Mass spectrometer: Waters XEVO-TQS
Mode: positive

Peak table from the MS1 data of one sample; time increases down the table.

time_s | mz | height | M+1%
272 | 376.867 | 8.4e6 | -
272 | 377.308 | 8.3e6 | -
272 | 376.741 | 7.9e6 | -
272 | 279.553 | 7.9e6 | -
274 | 300.416 | 1.3e7 | -
274 | 377.182 | 1.1e7 | -
274 | 377.056 | 9.8e6 | -
274 | 376.804 | 9.1e6 | -
274 | 377.371 | 9.1e6 | -
274 | 209.400 | 8.4e6 | -
276 | 208.833 | 1.1e7 | -
276 | 208.707 | 8.5e6 | -
276 | 320.711 | 7.0e6 | -
278 | 227.365 | 5.4e7 | -
278 | 226.797 | 5.1e7 | -
278 | 226.734 | 5.0e7 | -
278 | 226.860 | 5.0e7 | -
278 | 227.428 | 4.5e7 | -
278 | 226.671 | 3.9e7 | -
278 | 113.462 | 3.9e7 | -
278 | 226.608 | 3.3e7 | -
278 | 321.215 | 8.9e6 | -
278 | 320.774 | 8.9e6 | -
278 | 320.963 | 8.8e6 | -
278 | 321.278 | 8.1e6 | -
280 | 320.900 | 9.1e6 | -
280 | 321.152 | 8.8e6 | -
280 | 321.341 | 7.7e6 | -
280 | 320.837 | 7.6e6 | -
280 | 320.648 | 7.1e6 | -
282 | 279.869 | 1.4e7 | -
284 | 300.353 | 1.8e7 | -
284 | 300.290 | 1.7e7 | -
284 | 299.912 | 1.6e7 | -
284 | 299.786 | 1.6e7 | -
284 | 280.058 | 1.3e7 | -
284 | 279.680 | 1.2e7 | -
284 | 300.479 | 1.1e7 | -
284 | 280.436 | 9.3e6 | -
284 | 85.094 | 7.4e6 | -
